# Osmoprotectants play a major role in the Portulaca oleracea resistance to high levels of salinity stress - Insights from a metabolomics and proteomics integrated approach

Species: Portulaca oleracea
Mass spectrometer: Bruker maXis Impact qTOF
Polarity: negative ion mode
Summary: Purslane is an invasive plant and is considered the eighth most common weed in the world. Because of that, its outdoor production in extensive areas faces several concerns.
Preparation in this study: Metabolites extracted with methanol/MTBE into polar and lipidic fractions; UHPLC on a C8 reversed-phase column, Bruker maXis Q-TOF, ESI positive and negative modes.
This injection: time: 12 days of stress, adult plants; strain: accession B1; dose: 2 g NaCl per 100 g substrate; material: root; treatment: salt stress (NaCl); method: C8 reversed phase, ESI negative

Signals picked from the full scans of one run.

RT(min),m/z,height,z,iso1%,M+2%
15.76,341.2,6.5e2,-,-,-
15.77,434.3,6.7e2,-,-,-
15.79,339.2,8.7e3,-,-,-
15.80,455.3,9.4e2,-,-,-
15.80,157.0,7.1e2,-,-,-
15.81,84.0,1.5e3,-,-,-
15.83,212.9,8.6e2,-,-,-
15.83,379.2,7.7e2,-,-,-
15.83,434.3,5.8e2,-,-,-
15.84,459.3,7.8e2,-,-,-
15.84,501.2,5.6e2,-,-,-
15.85,114.9,7.9e2,-,-,-
15.85,305.2,5.8e2,-,-,-
15.85,265.1,5.7e2,-,-,-
15.89,121.0,8.8e2,-,-,-
15.94,114.9,8.5e2,-,-,-
15.95,212.9,6.1e2,-,-,-
15.96,397.2,8.5e2,-,-,-
15.99,397.2,9.6e2,-,-,-
15.99,434.3,5.8e2,-,-,-
16.00,316.9,6.4e2,-,-,-
16.02,145.9,1.1e3,-,-,-
16.02,114.9,6.7e2,-,-,-
16.02,200.9,5.2e2,-,-,-
16.03,212.9,9.1e2,-,-,-
16.09,294.2,1.0e3,-,-,-
16.10,305.2,7.0e2,-,-,-
16.10,421.2,2.2e3,-,-,-
16.13,293.2,6.4e3,-,-,-
16.14,311.2,4.9e3,-,-,-
16.14,322.1,1.2e3,-,-,-
16.15,422.2,6.1e2,-,-,-
16.18,89.0,3.0e3,-,-,-
16.21,361.2,6.6e2,-,-,-
16.21,165.0,1.1e3,-,-,-
16.24,181.0,1.4e3,-,-,-
16.25,265.1,6.3e2,-,-,-
16.27,407.2,1.4e3,-,-,-
16.28,327.2,5.5e2,-,-,-
16.30,323.2,9.4e2,-,-,-
16.30,160.9,6.7e2,-,-,-
16.31,501.2,6.0e2,-,-,-
16.33,367.3,9.7e2,-,-,-
16.33,379.2,9.4e2,-,-,-
16.36,265.1,8.4e2,-,-,-
16.39,434.3,5.8e2,-,-,-
16.40,157.0,8.0e2,-,-,-
16.45,145.9,6.8e2,-,-,-
16.46,157.0,7.8e2,-,-,-
16.47,265.1,7.2e2,-,-,-
16.49,316.9,8.8e2,-,-,-
16.51,394.2,8.6e2,-,-,-
16.51,157.0,6.9e2,-,-,-
16.56,293.2,8.3e2,-,-,-
16.58,265.1,7.3e2,-,-,-
16.59,145.9,6.8e2,-,-,-
16.71,569.2,1.3e3,-,-,-
16.72,501.2,9.5e3,1,23,-
16.72,491.2,1.1e3,-,-,-
16.72,518.2,9.0e2,-,-,-
16.73,506.3,7.6e2,-,-,-
16.74,433.3,6.8e4,1,21,3
16.74,517.2,1.5e3,-,-,-
16.75,121.0,8.6e2,-,-,-
16.82,265.1,1.0e3,-,-,-
16.85,297.2,1.9e3,-,-,-
16.85,379.2,9.9e2,-,-,-
16.85,117.9,6.2e2,-,-,-
16.85,394.2,1.2e3,-,-,-
16.89,393.2,6.4e3,-,-,-
16.89,529.1,6.8e2,-,-,-
16.90,461.2,1.0e3,-,-,-
16.90,212.9,7.0e2,-,-,-
16.91,306.9,7.2e2,-,-,-
16.91,249.0,7.4e3,-,-,-
16.91,238.9,7.7e2,-,-,-
16.92,100.9,1.2e3,-,-,-
16.92,157.0,8.2e2,-,-,-
16.92,384.9,1.9e3,-,-,-
16.93,452.9,1.1e3,-,-,-
16.94,316.9,4.2e3,-,-,-
16.96,297.1,1.3e3,-,-,-
16.96,468.9,8.1e2,-,-,-
16.96,536.9,5.8e2,-,-,-
16.97,113.0,1.8e4,-,-,-
16.97,332.9,3.2e3,-,-,-
16.98,400.9,1.5e3,-,-,-
16.99,129.0,3.1e3,-,-,-
16.99,348.9,2.1e3,-,-,-
16.99,484.9,9.8e2,-,-,-
17.00,264.9,3.6e3,-,-,-
17.00,416.9,1.5e3,-,-,-
17.01,181.0,3.0e3,-,-,-
17.01,432.9,8.2e2,-,-,-
17.01,280.9,1.9e3,-,-,-
17.01,364.9,8.3e2,-,-,-
17.01,500.8,7.3e2,-,-,-
17.02,196.9,1.3e3,-,-,-
17.02,103.0,1.5e3,-,-,-
17.04,409.1,1.5e3,-,-,-
